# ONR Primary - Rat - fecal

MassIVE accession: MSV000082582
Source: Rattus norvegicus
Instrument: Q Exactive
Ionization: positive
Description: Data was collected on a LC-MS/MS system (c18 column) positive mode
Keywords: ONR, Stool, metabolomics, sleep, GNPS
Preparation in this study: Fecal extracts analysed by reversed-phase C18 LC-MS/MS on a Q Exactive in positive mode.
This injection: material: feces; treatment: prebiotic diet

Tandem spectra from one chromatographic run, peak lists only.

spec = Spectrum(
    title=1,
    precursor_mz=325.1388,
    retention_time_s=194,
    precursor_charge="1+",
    msms=[(202.0839, 100), (261.0420, 41), (146.0583, 24), (160.0759, 9), (225.1041, 8), (253.2009, 6), (203.0885, 6), (83.0496, 5), (67.9151, 5)]
)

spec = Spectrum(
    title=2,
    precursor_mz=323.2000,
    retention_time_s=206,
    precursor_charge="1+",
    msms=[(168.1023, 100), (108.0808, 62), (180.1018, 19), (83.8788, 6), (68.9750, 6), (151.9312, 5), (155.9877, 5)]
)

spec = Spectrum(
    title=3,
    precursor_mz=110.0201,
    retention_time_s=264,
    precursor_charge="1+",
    msms=[(87.0042, 100), (77.9990, 11), (96.0094, 10), (67.0547, 7), (88.0044, 7)]
)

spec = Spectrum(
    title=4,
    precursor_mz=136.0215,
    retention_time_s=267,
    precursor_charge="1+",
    msms=[(136.0216, 100), (79.0549, 5), (93.0702, 5), (107.0861, 4), (81.0703, 3), (91.0549, 2), (96.8635, 2), (57.0019, 2)]
)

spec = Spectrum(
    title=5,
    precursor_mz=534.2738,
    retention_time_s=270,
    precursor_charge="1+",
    msms=[(465.2527, 100), (447.2419, 96), (429.2310, 34), (511.2564, 32), (362.2332, 28), (411.2198, 22), (466.2532, 14), (448.2463, 7), (144.1023, 6), (344.2214, 6), (393.2112, 6), (84.9599, 5), (405.2275, 5)]
)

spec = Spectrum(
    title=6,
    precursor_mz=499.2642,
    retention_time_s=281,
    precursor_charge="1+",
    msms=[(453.2589, 100), (431.2764, 93), (90.9768, 89), (290.7338, 12), (417.0299, 10), (116.9546, 10), (146.0791, 9), (56.8999, 8)]
)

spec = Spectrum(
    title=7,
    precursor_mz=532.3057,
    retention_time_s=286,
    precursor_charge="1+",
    msms=[(532.3049, 100), (464.7108, 2), (276.8587, 2), (113.0258, 2)]
)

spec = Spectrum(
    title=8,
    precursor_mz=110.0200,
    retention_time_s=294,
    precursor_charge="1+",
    msms=[(87.0042, 100), (96.0093, 10), (77.9990, 9), (67.0546, 6), (88.0043, 6)]
)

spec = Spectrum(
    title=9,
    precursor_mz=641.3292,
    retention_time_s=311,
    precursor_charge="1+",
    msms=[(224.0658, 100), (337.1481, 49), (212.0664, 33), (315.1677, 13), (420.9003, 8), (99.0634, 6), (75.0796, 5)]
)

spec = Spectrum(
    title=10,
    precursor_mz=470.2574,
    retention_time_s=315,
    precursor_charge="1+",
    msms=[(447.2420, 100), (429.2318, 32), (448.2452, 10), (80.9482, 5)]
)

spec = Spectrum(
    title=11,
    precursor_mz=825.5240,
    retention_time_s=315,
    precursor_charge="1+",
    msms=[(435.2483, 100), (413.2670, 16), (436.2536, 13)]
)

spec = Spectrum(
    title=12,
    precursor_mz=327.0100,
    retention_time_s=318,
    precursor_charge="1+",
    msms=[(98.9842, 100), (174.9917, 19), (309.2570, 8), (303.0208, 6), (84.0820, 6), (312.1821, 6), (124.1268, 5)]
)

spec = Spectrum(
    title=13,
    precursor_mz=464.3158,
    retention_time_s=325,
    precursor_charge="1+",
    msms=[(75.0266, 100), (92.0529, 25), (124.9507, 8), (166.1654, 7), (325.6880, 7), (212.1296, 6), (132.1252, 6), (86.0980, 5)]
)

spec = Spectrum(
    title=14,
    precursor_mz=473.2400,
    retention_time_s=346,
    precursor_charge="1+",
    msms=[(80.9480, 100), (437.2650, 15), (449.2572, 13), (473.2415, 8), (450.2614, 8), (431.2477, 8), (413.2357, 7), (432.2509, 6)]
)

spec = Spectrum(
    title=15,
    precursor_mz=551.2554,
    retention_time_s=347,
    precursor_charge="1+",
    msms=[(180.1019, 100), (136.1122, 47), (259.1812, 34), (158.9642, 6)]
)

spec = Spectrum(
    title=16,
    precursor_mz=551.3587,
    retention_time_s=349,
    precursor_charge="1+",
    msms=[(180.1022, 100), (136.1124, 45), (259.1809, 34), (549.3838, 8), (175.1862, 7), (297.9129, 7), (94.0950, 6)]
)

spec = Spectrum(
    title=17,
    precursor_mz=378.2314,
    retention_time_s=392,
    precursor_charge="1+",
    msms=[(337.2056, 100), (355.2146, 63), (319.1945, 50), (338.2096, 7), (356.2184, 6), (320.1953, 5), (251.9635, 5), (225.0844, 5), (129.0324, 5), (136.0542, 5), (115.1315, 5), (85.9232, 4), (127.0847, 4)]
)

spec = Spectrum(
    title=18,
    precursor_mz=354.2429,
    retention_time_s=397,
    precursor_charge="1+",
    msms=[(354.2400, 100), (111.1167, 17), (69.0702, 17), (95.0858, 16), (83.0856, 15), (97.1015, 13), (188.9069, 12), (135.1172, 10), (187.2082, 10), (293.2300, 10), (155.9105, 10), (56.0737, 9), (57.0704, 9), (89.9288, 8), (70.8846, 8), (61.9211, 7)]
)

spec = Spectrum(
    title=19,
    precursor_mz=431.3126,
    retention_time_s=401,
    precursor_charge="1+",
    msms=[(431.3134, 100), (90.9766, 27), (158.9644, 18), (226.9506, 16), (360.8669, 3), (123.1143, 2), (374.3039, 2), (363.4040, 2), (222.8666, 2), (146.0606, 2), (59.8961, 2)]
)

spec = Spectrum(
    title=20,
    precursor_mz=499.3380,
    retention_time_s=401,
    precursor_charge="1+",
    msms=[(499.3340, 100), (158.9641, 14), (90.9766, 13), (93.8834, 3), (62.9938, 3)]
)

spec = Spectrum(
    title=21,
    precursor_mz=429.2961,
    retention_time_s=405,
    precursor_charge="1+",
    msms=[(429.2968, 100), (115.0367, 10), (151.0753, 3), (84.9523, 2), (239.2323, 2), (316.2225, 2), (59.0753, 2), (54.9306, 2)]
)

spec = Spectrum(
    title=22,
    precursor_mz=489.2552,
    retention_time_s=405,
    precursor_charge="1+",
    msms=[(421.2698, 100), (90.9766, 22), (489.2551, 17), (422.2732, 13)]
)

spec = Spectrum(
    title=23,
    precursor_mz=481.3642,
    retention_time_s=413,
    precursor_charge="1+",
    msms=[(345.2382, 100), (481.3664, 49), (346.2418, 12), (160.9754, 6), (288.1664, 6), (178.8109, 6), (142.0285, 6), (90.9766, 5)]
)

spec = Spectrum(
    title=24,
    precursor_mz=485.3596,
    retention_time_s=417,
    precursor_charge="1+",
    msms=[(485.3604, 100), (345.2386, 29), (133.8353, 6), (274.9121, 6), (448.6931, 6), (73.0686, 5), (80.9482, 5)]
)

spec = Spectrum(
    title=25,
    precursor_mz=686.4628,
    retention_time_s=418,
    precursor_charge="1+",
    msms=[(165.0915, 100), (279.1573, 13), (261.1492, 11), (153.0891, 8), (67.0203, 6), (82.0197, 6)]
)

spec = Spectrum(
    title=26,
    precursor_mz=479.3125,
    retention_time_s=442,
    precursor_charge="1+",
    msms=[(479.3104, 100), (327.1927, 15), (395.2533, 9), (268.2775, 3), (89.1000, 2)]
)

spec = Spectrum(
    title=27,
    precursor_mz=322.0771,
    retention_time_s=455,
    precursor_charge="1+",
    msms=[(299.0614, 100), (300.0631, 15), (281.0495, 12), (283.0302, 10), (185.8894, 6)]
)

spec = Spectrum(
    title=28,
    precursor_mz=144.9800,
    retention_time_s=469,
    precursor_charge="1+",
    msms=[(121.9662, 100), (62.9295, 20), (103.9556, 12), (144.9823, 6)]
)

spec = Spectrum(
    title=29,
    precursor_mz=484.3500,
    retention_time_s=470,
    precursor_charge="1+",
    msms=[(484.3521, 100), (321.2764, 52), (349.2118, 25), (64.9778, 13), (211.9053, 7), (220.8591, 6), (59.0654, 6), (90.9767, 6), (82.9363, 5), (71.1015, 5)]
)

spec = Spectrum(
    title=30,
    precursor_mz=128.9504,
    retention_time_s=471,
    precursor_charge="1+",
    msms=[(86.0065, 100), (85.0070, 97), (88.0758, 35), (112.9668, 26), (55.9349, 14), (94.0123, 13), (128.9530, 11), (111.9685, 10), (98.0135, 8), (59.9310, 6), (86.9413, 6)]
)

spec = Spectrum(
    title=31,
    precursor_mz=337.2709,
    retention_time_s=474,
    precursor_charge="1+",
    msms=[(337.2710, 100), (64.9778, 36), (189.0058, 10), (174.9897, 6), (90.9772, 5), (265.9179, 5), (121.0347, 5)]
)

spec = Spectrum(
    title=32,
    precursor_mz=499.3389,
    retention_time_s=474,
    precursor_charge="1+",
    msms=[(499.3395, 100), (90.9767, 23), (158.9639, 9), (226.9523, 7), (138.8852, 3), (71.9770, 3)]
)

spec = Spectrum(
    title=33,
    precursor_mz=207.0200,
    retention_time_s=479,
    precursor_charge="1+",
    msms=[(115.9641, 100), (133.9746, 30), (184.0016, 14), (165.9912, 7), (156.9908, 6), (116.9720, 5)]
)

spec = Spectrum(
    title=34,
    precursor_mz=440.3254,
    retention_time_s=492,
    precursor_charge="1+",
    msms=[(440.3262, 100), (158.0340, 18), (305.2818, 10), (90.9765, 6), (380.0180, 2), (57.0703, 1), (63.0221, 1), (73.9592, 1)]
)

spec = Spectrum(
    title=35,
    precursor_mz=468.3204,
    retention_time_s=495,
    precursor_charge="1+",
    msms=[(468.3216, 100), (319.2611, 24), (324.2189, 7), (172.0493, 6)]
)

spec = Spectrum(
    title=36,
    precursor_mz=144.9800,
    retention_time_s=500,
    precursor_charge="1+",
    msms=[(121.9662, 100), (62.9295, 20), (103.9556, 12), (144.9822, 6)]
)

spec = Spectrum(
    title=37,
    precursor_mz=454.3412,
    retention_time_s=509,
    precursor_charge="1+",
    msms=[(454.3418, 100), (172.0496, 18), (305.2806, 14), (213.0871, 3), (116.0244, 2), (210.1209, 2), (147.1855, 2)]
)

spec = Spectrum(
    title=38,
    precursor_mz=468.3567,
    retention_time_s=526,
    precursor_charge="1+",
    msms=[(468.3574, 100), (186.0654, 12), (305.2819, 10), (184.8885, 2), (400.0917, 1), (233.2262, 1)]
)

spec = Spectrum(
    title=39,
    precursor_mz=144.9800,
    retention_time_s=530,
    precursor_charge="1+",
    msms=[(121.9661, 100), (62.9295, 19), (103.9556, 12), (144.9821, 6)]
)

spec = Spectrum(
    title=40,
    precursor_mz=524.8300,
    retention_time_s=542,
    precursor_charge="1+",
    msms=[(184.8887, 100), (252.8767, 61), (320.8649, 24), (307.1168, 5), (244.0116, 5)]
)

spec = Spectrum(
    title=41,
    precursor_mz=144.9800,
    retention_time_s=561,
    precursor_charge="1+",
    msms=[(121.9661, 100), (62.9295, 21), (103.9555, 13), (144.9821, 6)]
)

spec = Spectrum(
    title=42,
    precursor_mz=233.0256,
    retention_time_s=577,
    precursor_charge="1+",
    msms=[(104.0083, 100), (87.9770, 61), (147.0140, 28), (188.0917, 8), (105.0041, 8), (74.9484, 7), (52.9090, 5)]
)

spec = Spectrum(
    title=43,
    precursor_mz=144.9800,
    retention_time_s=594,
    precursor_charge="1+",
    msms=[(121.9662, 100), (62.9295, 19), (103.9557, 11), (144.9822, 6)]
)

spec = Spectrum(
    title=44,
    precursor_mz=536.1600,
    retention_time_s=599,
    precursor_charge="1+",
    msms=[(299.0614, 100), (167.0555, 43), (91.0574, 20), (149.0450, 18), (281.0508, 14), (344.9767, 12), (73.0471, 12), (300.0623, 11), (239.0951, 10), (415.0372, 9), (359.0294, 8), (283.0304, 6), (223.0641, 5), (225.0433, 4)]
)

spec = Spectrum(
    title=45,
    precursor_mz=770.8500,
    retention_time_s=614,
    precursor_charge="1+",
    msms=[(226.9520, 100), (158.9644, 52), (90.9770, 38), (627.9444, 10), (108.8492, 7), (309.0243, 7), (118.0508, 6)]
)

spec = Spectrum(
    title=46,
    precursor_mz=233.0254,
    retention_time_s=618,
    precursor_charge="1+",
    msms=[(104.0083, 100), (87.9772, 50), (147.0143, 14), (105.0039, 11), (110.8661, 7), (151.0978, 6), (73.9061, 6), (129.0604, 6), (96.9877, 6)]
)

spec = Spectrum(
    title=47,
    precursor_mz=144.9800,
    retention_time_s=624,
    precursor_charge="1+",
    msms=[(121.9661, 100), (62.9295, 18), (103.9555, 12), (144.9821, 6)]
)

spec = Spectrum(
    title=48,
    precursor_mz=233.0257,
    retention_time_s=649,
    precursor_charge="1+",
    msms=[(104.0083, 100), (87.9772, 51), (147.0141, 32), (105.0037, 8), (90.0843, 8)]
)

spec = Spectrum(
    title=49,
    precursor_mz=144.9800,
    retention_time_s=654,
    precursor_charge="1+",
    msms=[(121.9662, 100), (62.9295, 18), (103.9556, 13), (144.9822, 6)]
)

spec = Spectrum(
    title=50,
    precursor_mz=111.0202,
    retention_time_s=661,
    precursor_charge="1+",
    msms=[(70.0656, 100), (69.0454, 77)]
)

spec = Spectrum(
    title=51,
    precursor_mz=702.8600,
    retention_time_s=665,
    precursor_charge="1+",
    msms=[(226.9522, 100), (158.9645, 60), (90.9766, 49), (59.0497, 8), (362.9271, 8), (294.9376, 6), (570.8238, 5), (563.9102, 5), (641.3862, 5), (264.1976, 5), (550.8642, 5), (217.1824, 5), (91.1112, 4), (75.9237, 4)]
)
